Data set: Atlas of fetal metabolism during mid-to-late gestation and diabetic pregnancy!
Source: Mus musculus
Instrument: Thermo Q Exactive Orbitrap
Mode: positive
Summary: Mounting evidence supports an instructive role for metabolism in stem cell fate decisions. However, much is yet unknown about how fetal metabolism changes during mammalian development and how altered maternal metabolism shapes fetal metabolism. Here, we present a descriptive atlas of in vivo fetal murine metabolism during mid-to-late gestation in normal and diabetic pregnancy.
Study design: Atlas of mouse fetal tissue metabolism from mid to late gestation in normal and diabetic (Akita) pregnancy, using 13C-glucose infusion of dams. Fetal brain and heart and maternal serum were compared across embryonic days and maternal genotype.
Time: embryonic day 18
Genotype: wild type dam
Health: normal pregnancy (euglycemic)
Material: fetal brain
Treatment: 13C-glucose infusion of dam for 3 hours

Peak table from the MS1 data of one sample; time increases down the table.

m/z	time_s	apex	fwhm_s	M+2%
263.0858	595	1.1e5	19	-
350.1536	595	1.1e5	19	-
152.0465	595	1.0e5	905	-
612.1775	595	9.3e4	19	-
547.1616	595	9.0e4	19	-
88.0387	595	8.0e4	13	-
158.0436	595	7.8e4	19	-
424.1536	595	7.3e4	19	-
228.1946	595	7.1e4	547	-
269.0753	595	6.2e4	16	-
70.2407	595	5.7e4	16	-
313.1736	595	4.8e4	312	-
827.9184	595	4.6e4	54	-
76.2733	595	4.2e4	19	-
447.0362	595	3.8e4	16	-
241.0803	595	3.7e4	19	-
451.1646	595	3.5e4	19	-
394.1433	595	3.4e4	22	-
363.1485	595	3.3e4	16	-
245.0760	595	3.2e4	16	-
708.1131	595	2.9e4	13	-
176.1407	595	2.5e4	19	-
452.1486	595	2.3e4	16	-
84.0445	595	2.2e4	19	-
327.0582	595	2.2e4	16	-
468.0964	595	2.0e4	13	-
827.7504	595	1.5e4	54	-
441.0188	595	1.5e4	13	-
217.0809	595	1.4e4	44	-
198.1226	595	1.1e4	180	-
400.2419	598	9.2e4	378	-
192.0493	598	7.7e4	19	-
349.0599	598	7.1e4	16	-
252.1427	598	6.1e4	616	-
240.1409	598	5.4e4	599	-
237.1948	598	3.4e4	139	-
204.0259	598	2.4e4	19	-
425.0420	598	1.7e4	29	-
510.1433	598	1.6e4	13	-
173.1163	598	1.3e4	22	-
565.2086	598	1.3e4	16	-
462.1437	598	1.1e4	94	-
144.9814	602	8.1e4	308	-
186.9993	602	5.2e4	22	-
212.1078	602	4.3e4	82	-
212.1355	602	3.1e4	57	-
340.0786	602	2.2e4	13	-
201.1114	602	1.1e4	461	-
162.1116	602	1.0e4	186	-
291.0806	605	1.1e5	16	-
617.1523	605	5.1e4	19	-
554.1391	605	4.9e4	25	-
313.0621	605	4.9e4	16	-
917.2451	605	4.5e4	16	-
212.0523	605	3.1e4	29	-
74.0967	605	2.6e4	54	-
164.0909	605	1.4e4	86	-
158.0957	605	1.1e4	171	-
421.3194	605	1.1e4	139	-
306.1796	605	9.8e3	13	-
308.0801	608	1.2e5	13	-
238.0365	608	1.1e5	16	-
669.0752	608	1.0e5	16	51
399.1422	608	8.4e4	26	-
146.1644	608	4.5e4	19	-
257.1477	608	4.0e4	245	-
613.1031	608	3.7e4	16	-
244.1894	608	1.4e4	70	-
439.2082	608	1.2e4	16	-
309.1638	611	1.0e5	19	-
651.1095	611	5.4e4	19	-
212.0730	611	5.4e4	45	-
212.0095	611	5.2e4	44	-
657.1205	611	3.9e4	22	-
824.2418	611	3.8e4	19	-
212.1106	611	3.7e4	42	-
212.1742	611	2.9e4	81	-
70.5704	611	2.6e4	19	-
754.1740	611	2.6e4	19	-
320.1072	611	2.4e4	16	-
484.1135	611	2.3e4	13	-
290.2672	611	2.0e4	298	-
153.2872	611	1.6e4	16	-
104.0589	611	1.0e4	165	-
115.0944	611	8.3e3	132	-
250.0495	614	1.4e5	26	-
212.1048	614	1.1e5	85	-
277.1014	614	8.0e4	19	-
590.0860	614	6.8e4	19	-
746.0940	614	6.5e4	16	-
382.1982	614	6.4e4	29	-
104.0947	614	4.8e4	13	-
537.0956	614	3.5e4	16	-
203.1826	614	2.5e4	120	-
104.0805	614	2.5e4	26	-
355.0169	614	2.5e4	16	-
556.1351	614	2.3e4	13	-
203.1393	614	1.7e4	19	-
749.0766	614	1.4e4	19	-
195.0642	614	1.1e4	52	-
89.1074	614	1.1e4	16	-
84.0808	614	8.4e3	50	-
212.1293	617	1.3e5	16	-
188.1147	617	8.9e4	16	-
375.2214	617	8.8e4	13	-
612.1239	617	5.2e4	16	-
300.1900	617	4.0e4	29	-
342.2000	617	3.1e4	110	-
204.1464	617	3.0e4	22	-
218.1489	617	1.8e4	38	-
104.0821	617	1.2e4	162	-
104.0424	617	1.0e4	39	-
317.1523	617	9.7e3	33	-
711.1226	621	1.2e5	16	16
301.1506	621	6.9e4	16	-
733.1037	621	6.3e4	16	21
245.0755	621	4.2e4	20	-
285.0677	621	2.7e4	20	-
203.1173	621	1.7e4	23	-
755.0881	621	1.3e4	16	-
104.0950	624	1.8e5	20	-
104.1098	624	1.2e5	26	-
249.0703	624	4.9e4	16	-
104.1126	624	3.4e4	23	-
270.0566	624	1.4e4	13	-
271.0521	624	1.3e4	13	-
308.0292	624	6.0e3	13	-
104.1179	627	1.6e5	20	12
104.1106	627	1.2e5	23	-
248.0750	627	1.0e5	20	-
142.9379	627	9.9e4	16	-
104.0997	627	5.9e4	16	-
104.1356	627	4.9e4	33	-
104.1145	627	3.9e4	20	-
137.9826	627	2.9e4	16	-
164.9197	627	2.7e4	20	-
397.1002	627	2.5e4	20	-
206.1511	627	2.2e4	29	-
176.9606	627	2.1e4	26	-
198.9423	627	1.9e4	20	-
244.0221	627	1.6e4	16	-
158.9117	627	1.5e4	13	-
224.9774	627	1.3e4	16	-
262.8955	627	1.2e4	13	-
106.0496	627	8.3e3	20	-
154.9894	627	8.0e3	20	-
259.9998	630	1.5e4	16	-
183.9642	630	1.5e4	16	-
354.0237	630	1.3e4	16	-
270.1796	630	1.2e4	61	-
202.9963	630	9.1e3	16	-
104.1164	634	2.5e4	33	-
529.9827	634	1.3e4	61	-
338.0284	634	8.8e3	13	-
104.1193	637	1.0e5	30	-
212.1298	637	8.1e4	30	-
104.0963	637	7.9e4	26	-
117.1019	637	3.6e4	27	-
541.9790	637	8.7e3	17	-
253.1785	637	7.0e3	23	-
484.9729	640	1.0e5	24	-
547.9687	640	7.2e4	27	18
506.9562	640	6.9e4	27	-
466.0109	640	6.9e4	24	-
265.1102	640	6.4e4	37	-
523.9688	640	4.9e4	30	-
506.9407	640	3.0e4	24	-
528.9389	640	2.0e4	34	-
564.9952	640	1.7e4	23	-
563.9460	640	1.6e4	27	-
524.9528	640	1.5e4	23	-
487.9938	640	1.3e4	20	-
569.9503	640	1.3e4	23	-
604.9174	640	1.2e4	20	-
152.0554	640	1.0e4	17	-
626.8994	640	9.6e3	24	-
507.0249	640	8.7e3	13	-
528.9213	640	7.7e3	17	-
230.9890	644	9.7e4	20	-
212.0675	644	9.0e4	17	-
297.0551	644	8.3e4	24	-
211.0633	644	7.7e4	17	-
218.0251	644	6.6e4	20	-
205.1286	644	4.9e4	23	-
606.0811	644	3.9e4	17	-
256.0288	644	3.2e4	24	-
231.9921	644	3.2e4	20	-
299.0616	644	2.9e4	24	-
213.0699	644	2.6e4	17	-
219.0288	644	2.5e4	20	-
296.0960	644	2.4e4	17	-
193.0333	644	2.1e4	17	-
238.0004	644	2.0e4	31	-
257.0321	644	1.3e4	20	-
258.0354	644	1.3e4	20	-
224.0752	644	1.3e4	17	-
167.1059	644	8.2e3	119	-
342.1682	644	6.8e3	41	-
182.0228	644	6.2e3	17	-
264.0700	647	4.6e4	17	-
236.9970	647	4.5e4	27	-
232.9958	647	3.5e4	20	-
298.0584	647	3.4e4	24	-
286.0518	647	2.5e4	14	-
368.0390	647	2.1e4	20	-
239.0035	647	1.8e4	27	-
278.0106	647	1.8e4	24	-
218.1489	647	1.4e4	20	-
274.0390	647	1.4e4	27	-
608.0877	647	1.3e4	14	-
609.0908	647	1.3e4	17	-
180.0858	647	8.8e3	125	-
279.0138	647	8.8e3	20	-
313.0324	647	8.3e3	14	-
384.2186	647	8.1e3	71	-
299.0525	647	7.8e3	14	-
172.1091	647	6.6e3	24	-
171.1197	647	6.6e3	20	-
243.1361	651	2.0e4	61	-
243.0251	651	9.9e3	13	-
354.0051	651	8.4e3	17	-
115.0751	651	7.3e3	43	-
193.0010	651	6.7e3	27	-
204.0856	651	6.6e3	44	-
406.1433	654	7.4e4	14	-
347.0216	654	1.3e4	24	-
617.9451	654	1.2e4	30	-
134.0806	654	8.2e3	149	-
300.2000	654	6.9e3	45	-
415.2086	654	6.3e3	97	-
341.0013	657	8.7e4	31	19
189.1299	657	4.2e4	24	-
362.9830	657	3.9e4	31	-
189.1518	657	3.6e4	17	-
189.1893	657	3.5e4	17	-
189.1671	657	3.2e4	17	-
322.9907	657	2.9e4	35	-
527.0309	657	2.0e4	14	-
189.0895	657	1.6e4	21	-
344.0115	657	1.6e4	31	-
384.9649	657	1.5e4	56	-
189.1224	657	1.4e4	38	-
233.1483	657	1.3e4	17	-
277.0933	657	1.1e4	86	-
260.0092	657	9.0e3	93	-
200.1272	657	8.2e3	110	-
209.1276	657	8.1e3	14	-
300.8899	657	7.2e3	45	-
298.1856	661	1.7e5	31	-
483.9891	661	9.4e4	24	-
328.0730	661	4.0e4	17	-
190.1561	661	3.4e4	24	-
340.0610	661	1.7e4	31	-
212.0096	661	1.7e4	45	-
332.0517	661	1.3e4	139	-
546.9838	661	1.3e4	17	-
144.1376	661	1.2e4	48	-
505.9717	661	1.2e4	21	-
527.9397	661	9.3e3	17	-
710.6470	661	9.0e3	31	-
250.1788	661	7.3e3	93	-
212.0899	664	1.7e5	27	-
306.0913	664	8.9e4	21	-
306.0736	664	8.1e4	21	-
212.0580	664	6.6e4	86	-
175.1432	664	4.8e4	27	-
372.0330	664	4.0e4	21	-
402.2243	664	2.2e4	18	-
505.9553	664	2.2e4	27	-
213.1194	664	2.0e4	21	-
328.0559	664	1.6e4	18	-
221.1482	664	7.6e3	21	-
82.0139	664	6.6e3	31	-
464.0786	667	7.6e4	17	28
136.1065	667	4.0e4	14	-
133.1127	667	3.1e4	31	-
250.0366	667	2.2e4	61	-
133.1371	667	1.4e4	28	-
486.0602	667	1.2e4	17	-
177.0858	667	9.5e3	28	-
119.0804	667	8.2e3	17	-
133.1062	667	7.8e3	24	-
112.0867	671	1.5e5	72	-
155.0783	671	7.7e4	24	-
344.1828	671	7.6e4	21	-
424.0994	671	3.2e4	17	-
70.0656	671	1.8e4	28	-
387.1374	671	1.6e4	28	-
354.0338	671	1.3e4	93	-
195.0582	671	1.2e4	24	-
137.1098	671	1.1e4	21	-
714.8053	671	1.0e4	17	-
275.0360	671	9.1e3	17	-
81.0449	671	7.8e3	79	-
161.1025	671	7.6e3	14	-
201.1225	671	5.8e3	73	-
231.1424	671	5.6e3	25	-
133.0913	675	3.4e4	21	-
163.1068	675	3.0e4	35	-
177.0601	675	2.5e4	24	-
133.0558	675	2.4e4	17	-
133.1010	675	1.6e4	31	-
240.9237	675	1.2e4	109	-
133.1034	675	9.4e3	14	-
202.1063	675	7.8e3	123	-
153.0902	675	7.2e3	63	-
217.0524	675	7.1e3	14	-
400.1450	675	6.7e3	38	-
133.1146	678	3.1e4	28	-
262.9055	678	1.2e4	83	-
133.1177	678	7.2e3	21	-
331.0002	678	6.8e3	73	-
133.0900	682	9.4e3	24	-
828.2523	682	7.4e3	24	-
410.0288	682	5.7e3	17	-
203.0056	685	3.7e4	123	-
218.9830	685	2.0e4	177	-
714.5561	685	1.1e4	49	-
188.0909	685	6.9e3	73	-
236.1114	685	6.6e3	76	-
213.1310	685	5.4e3	41	-
369.2474	688	1.5e5	28	-
100.1121	688	5.6e4	49	-
406.1433	688	1.4e4	14	-
154.9894	688	8.6e3	76	-
358.0277	692	4.5e4	24	-
185.1276	692	3.2e4	35	-
603.0206	692	2.5e4	18	-
232.1641	692	9.2e3	21	-
422.0331	692	9.1e3	18	-
178.9853	692	6.6e3	83	-
357.2474	695	1.4e5	28	-
598.0646	695	6.6e4	18	-
161.1201	695	2.7e4	14	-
405.0073	695	1.5e4	18	-
158.9213	695	1.3e4	93	-
195.0642	695	8.0e3	70	-
289.1488	695	7.9e3	21	-
354.2826	695	7.4e3	42	-
216.1220	695	6.0e3	69	-
144.1012	699	4.8e4	31	-
161.1046	699	3.7e4	31	-
179.1276	699	3.4e4	28	-
161.1482	699	3.2e4	21	-
161.1181	699	1.0e4	31	-
581.0011	699	7.4e3	24	-
275.2061	699	7.3e3	14	-
143.0478	699	6.1e3	59	-
122.0596	699	5.9e3	70	-
372.2139	703	1.7e5	21	-
183.1095	703	8.5e4	24	-
523.9950	703	7.9e4	27	-
205.0914	703	3.9e4	24	-
162.1247	703	3.3e4	27	-
563.9743	703	2.2e4	31	-
243.1564	703	1.8e4	27	-
164.1272	703	1.6e4	28	-
281.0855	703	1.5e4	24	-
562.9906	703	1.3e4	31	-
218.1488	703	1.2e4	24	-
586.9907	703	1.2e4	27	-
205.1173	703	9.2e3	52	-
303.0675	703	8.7e3	14	-
585.9562	703	8.6e3	24	-
265.1493	703	6.9e3	14	-
216.1584	703	6.2e3	45	-
221.0729	703	5.9e3	38	-
161.1501	706	4.1e4	17	-
212.1154	706	3.1e4	31	-
188.1384	706	2.8e4	24	-
137.9832	706	2.5e4	90	-
161.1422	706	1.7e4	17	-
223.0891	706	1.6e4	17	-
545.9772	706	1.6e4	27	-
161.1333	706	1.6e4	31	-
291.0669	706	1.3e4	83	-
212.0323	706	1.2e4	76	-
254.1598	706	9.7e3	31	-
185.9895	706	9.6e3	100	-
180.9031	706	9.3e3	76	-
116.1067	706	8.2e3	42	-
165.0696	706	7.6e3	76	-
183.9738	706	7.0e3	66	-
115.0751	706	6.9e3	55	-
244.0321	706	6.9e3	59	-
91.0541	706	6.6e3	45	-
280.9822	706	6.2e3	45	-
190.9564	706	5.5e3	27	-
242.9056	710	7.9e3	55	-
161.1527	713	1.4e4	27	-
160.1073	713	1.2e4	103	-
319.1591	713	1.1e4	31	-
197.0076	713	7.6e3	66	-
271.2251	713	5.8e3	24	-
144.9267	716	2.5e4	83	-
256.0575	716	2.3e4	80	-
217.9489	716	1.8e4	97	-
162.9282	716	1.5e4	86	-
202.9206	716	1.5e4	69	-
222.9196	716	1.2e4	80	-
